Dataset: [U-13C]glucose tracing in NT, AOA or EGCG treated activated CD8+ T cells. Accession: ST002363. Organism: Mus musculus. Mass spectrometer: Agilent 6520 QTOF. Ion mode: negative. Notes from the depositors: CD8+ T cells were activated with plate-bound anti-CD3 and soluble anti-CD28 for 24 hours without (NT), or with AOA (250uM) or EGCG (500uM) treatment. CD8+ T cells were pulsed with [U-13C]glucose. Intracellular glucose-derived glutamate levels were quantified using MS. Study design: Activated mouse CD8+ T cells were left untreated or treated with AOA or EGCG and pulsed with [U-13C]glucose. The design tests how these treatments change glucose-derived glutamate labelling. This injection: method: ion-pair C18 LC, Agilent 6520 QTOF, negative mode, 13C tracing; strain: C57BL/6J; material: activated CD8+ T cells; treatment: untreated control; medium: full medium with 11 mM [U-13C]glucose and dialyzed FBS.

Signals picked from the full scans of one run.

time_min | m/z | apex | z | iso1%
2.01 | 353.006 | 1.2e3 | - | -
2.01 | 401.010 | 1.2e3 | - | -
2.01 | 309.001 | 1.7e3 | - | -
2.01 | 223.014 | 1.5e3 | - | -
2.01 | 415.013 | 1.3e3 | - | -
2.02 | 193.062 | 3.2e3 | - | -
2.02 | 209.003 | 2.3e3 | - | -
2.02 | 190.052 | 2.1e3 | - | -
2.02 | 273.013 | 1.7e3 | - | -
2.02 | 285.006 | 1.6e3 | - | -
2.02 | 177.000 | 1.6e3 | - | -
2.02 | 405.011 | 1.6e3 | - | -
2.02 | 267.008 | 1.5e3 | - | -
2.02 | 437.018 | 1.3e3 | - | -
2.02 | 327.001 | 1.2e3 | - | -
2.02 | 441.010 | 1.2e3 | - | -
2.02 | 367.009 | 1.2e3 | - | -
2.02 | 315.006 | 1.2e3 | - | -
2.02 | 433.012 | 1.2e3 | - | -
2.02 | 375.007 | 1.2e3 | 1 | 26
2.02 | 145.046 | 2.0e3 | - | -
2.02 | 363.007 | 1.3e3 | - | -
2.02 | 299.009 | 1.2e3 | - | -
2.02 | 393.002 | 1.2e3 | - | -
2.02 | 189.041 | 1.2e3 | - | -
2.02 | 92.034 | 2.8e3 | - | -
2.02 | 435.011 | 1.3e3 | - | -
2.02 | 413.013 | 1.2e3 | - | -
2.02 | 270.023 | 1.2e3 | - | -
2.03 | 71.013 | 4.5e3 | - | -
2.03 | 208.045 | 2.8e3 | - | -
2.03 | 147.021 | 1.7e3 | - | -
2.03 | 231.009 | 1.5e3 | - | -
2.03 | 399.012 | 1.2e3 | - | -
2.03 | 210.052 | 1.2e3 | - | -
2.03 | 439.009 | 1.2e3 | - | -
2.03 | 233.018 | 1.2e3 | - | -
2.03 | 217.009 | 1.2e3 | - | -
2.03 | 161.045 | 2.1e3 | - | -
2.03 | 73.020 | 1.5e3 | - | -
2.04 | 185.007 | 1.3e3 | - | -
2.05 | 252.999 | 1.2e3 | - | -
2.06 | 159.027 | 1.2e3 | - | -
2.06 | 131.035 | 1.9e3 | - | -
2.07 | 311.168 | 1.4e3 | 1 | 22
2.07 | 226.984 | 3.9e3 | - | -
2.08 | 114.991 | 2.3e3 | - | -
2.09 | 333.095 | 1.5e3 | - | -
2.09 | 332.096 | 2.8e3 | - | -
2.10 | 283.107 | 1.3e3 | - | -
2.10 | 413.007 | 1.2e3 | - | -
2.11 | 437.008 | 1.2e3 | - | -
2.12 | 281.003 | 1.2e3 | - | -
2.12 | 487.013 | 1.2e3 | - | -
2.12 | 394.999 | 1.2e3 | - | -
2.13 | 209.002 | 1.6e3 | - | -
2.13 | 337.015 | 1.3e3 | - | -
2.13 | 285.005 | 1.2e3 | - | -
2.13 | 401.008 | 1.2e3 | - | -
2.13 | 375.008 | 1.6e3 | - | -
2.13 | 133.050 | 1.3e3 | - | -
2.14 | 333.003 | 1.3e3 | - | -
2.14 | 383.011 | 1.2e3 | - | -
2.15 | 307.001 | 1.3e3 | - | -
2.15 | 264.995 | 1.3e3 | - | -
2.15 | 285.000 | 1.2e3 | - | -
2.16 | 405.011 | 1.5e3 | - | -
2.16 | 417.010 | 1.3e3 | - | -
2.16 | 401.015 | 1.2e3 | - | -
2.17 | 433.012 | 1.2e3 | - | -
2.18 | 325.005 | 1.5e3 | - | -
2.18 | 223.012 | 1.2e3 | - | -
2.18 | 343.003 | 1.6e3 | - | -
2.18 | 361.006 | 1.3e3 | - | -
2.18 | 289.003 | 1.2e3 | - | -
2.18 | 295.003 | 1.2e3 | - | -
2.19 | 146.967 | 2.1e3 | - | -
2.19 | 259.000 | 1.8e3 | - | -
2.21 | 263.003 | 1.2e3 | - | -
2.21 | 351.003 | 1.6e3 | - | -
2.21 | 230.999 | 1.3e3 | - | -
2.22 | 407.004 | 1.2e3 | - | -
2.22 | 267.000 | 1.2e3 | - | -
2.22 | 333.008 | 1.2e3 | - | -
2.22 | 469.015 | 1.2e3 | - | -
2.23 | 353.008 | 1.3e3 | - | -
2.24 | 264.999 | 1.5e3 | - | -
2.24 | 437.012 | 1.4e3 | - | -
2.24 | 431.010 | 1.3e3 | - | -
2.24 | 445.008 | 1.3e3 | - | -
2.24 | 425.007 | 1.2e3 | - | -
2.24 | 375.003 | 1.4e3 | - | -
2.24 | 281.000 | 1.4e3 | - | -
2.24 | 325.003 | 1.3e3 | - | -
2.25 | 309.002 | 1.8e3 | - | -
2.25 | 218.992 | 1.4e3 | - | -
2.25 | 381.002 | 1.3e3 | - | -
2.25 | 303.009 | 1.3e3 | - | -
2.25 | 202.997 | 1.3e3 | - | -
2.25 | 399.007 | 1.2e3 | - | -
2.25 | 423.004 | 1.6e3 | - | -
2.25 | 223.009 | 1.2e3 | - | -
2.25 | 234.997 | 1.2e3 | - | -
2.26 | 319.006 | 1.5e3 | - | -
2.26 | 146.969 | 1.3e3 | - | -
2.26 | 177.005 | 1.9e3 | - | -
2.26 | 71.014 | 1.9e3 | - | -
2.26 | 337.009 | 1.7e3 | - | -
2.26 | 252.999 | 1.2e3 | - | -
2.27 | 395.006 | 1.5e3 | - | -
2.27 | 100.933 | 1.5e3 | - | -
2.27 | 325.000 | 1.4e3 | - | -
2.27 | 367.009 | 1.3e3 | - | -
2.27 | 397.005 | 1.2e3 | - | -
2.27 | 389.003 | 1.4e3 | - | -
2.27 | 263.002 | 1.1e3 | - | -
2.28 | 224.999 | 1.4e3 | - | -
2.28 | 246.999 | 1.5e3 | - | -
2.28 | 365.009 | 1.2e3 | - | -
2.29 | 321.007 | 1.5e3 | - | -
2.29 | 230.999 | 1.3e3 | - | -
2.29 | 483.008 | 1.2e3 | - | -
2.29 | 264.998 | 1.6e3 | - | -
2.29 | 255.011 | 1.2e3 | - | -
2.30 | 329.000 | 1.5e3 | - | -
2.30 | 369.007 | 1.4e3 | - | -
2.30 | 327.003 | 1.4e3 | - | -
2.30 | 303.006 | 1.4e3 | - | -
2.30 | 371.005 | 1.4e3 | - | -
2.30 | 405.008 | 1.7e3 | - | -
2.30 | 383.012 | 1.3e3 | - | -
2.30 | 487.015 | 1.3e3 | - | -
2.30 | 453.012 | 1.2e3 | - | -
2.30 | 256.998 | 1.2e3 | - | -
2.30 | 212.995 | 1.1e3 | - | -
2.31 | 253.002 | 1.2e3 | - | -
2.31 | 129.019 | 3.0e3 | - | -
2.31 | 289.007 | 1.5e3 | - | -
2.31 | 363.006 | 1.4e3 | - | -
2.31 | 435.008 | 1.4e3 | - | -
2.31 | 367.004 | 1.2e3 | - | -
2.31 | 427.010 | 1.1e3 | - | -
2.31 | 173.011 | 2.2e3 | - | -
2.31 | 317.009 | 1.3e3 | - | -
2.32 | 291.004 | 2.1e3 | - | -
2.32 | 280.995 | 2.0e3 | - | -
2.32 | 264.994 | 1.7e3 | - | -
2.32 | 393.004 | 1.6e3 | - | -
2.32 | 251.002 | 1.4e3 | - | -
2.32 | 298.999 | 1.4e3 | - | -
2.32 | 287.004 | 1.3e3 | - | -
2.32 | 409.005 | 1.3e3 | - | -
2.32 | 315.006 | 1.2e3 | - | -
2.32 | 339.004 | 1.8e3 | - | -
2.32 | 330.998 | 1.7e3 | - | -
2.32 | 178.024 | 1.6e3 | - | -
2.32 | 180.989 | 1.5e3 | - | -
2.32 | 285.003 | 1.4e3 | - | -
2.32 | 345.005 | 1.3e3 | - | -
2.32 | 349.002 | 1.2e3 | - | -
2.33 | 173.009 | 2.7e3 | - | -
2.33 | 337.012 | 1.7e3 | - | -
2.33 | 295.004 | 1.4e3 | - | -
2.33 | 473.006 | 1.2e3 | - | -
2.33 | 343.003 | 2.2e3 | - | -
2.33 | 455.011 | 1.5e3 | - | -
2.33 | 223.008 | 1.4e3 | - | -
2.33 | 439.011 | 1.4e3 | - | -
2.33 | 289.009 | 1.3e3 | - | -
2.33 | 349.008 | 1.2e3 | - | -
2.33 | 162.997 | 1.2e3 | - | -
2.33 | 379.005 | 1.2e3 | - | -
2.33 | 130.024 | 1.9e3 | - | -
2.33 | 401.009 | 1.6e3 | - | -
2.33 | 395.002 | 1.3e3 | - | -
2.33 | 389.007 | 1.3e3 | - | -
2.33 | 212.999 | 1.2e3 | - | -
2.33 | 411.002 | 1.2e3 | - | -
2.33 | 469.010 | 1.2e3 | - | -
2.34 | 393.003 | 1.6e3 | - | -
2.34 | 387.013 | 1.4e3 | - | -
2.34 | 433.011 | 1.3e3 | - | -
2.34 | 411.008 | 1.2e3 | - | -
2.34 | 445.012 | 1.2e3 | - | -
2.34 | 457.009 | 1.2e3 | - | -
2.34 | 471.010 | 1.2e3 | - | -
2.34 | 305.010 | 1.7e3 | - | -
2.34 | 321.008 | 1.5e3 | - | -
2.34 | 451.015 | 1.3e3 | - | -
2.35 | 291.008 | 2.1e3 | - | -
2.35 | 252.996 | 1.6e3 | - | -
2.35 | 453.006 | 1.3e3 | - | -
2.35 | 447.014 | 1.3e3 | - | -
2.35 | 131.026 | 1.2e3 | - | -
2.35 | 399.012 | 1.2e3 | - | -
2.35 | 307.002 | 1.8e3 | - | -
2.35 | 268.998 | 1.8e3 | - | -
2.35 | 223.013 | 1.5e3 | - | -
2.35 | 313.004 | 1.3e3 | - | -
2.35 | 449.011 | 1.2e3 | - | -
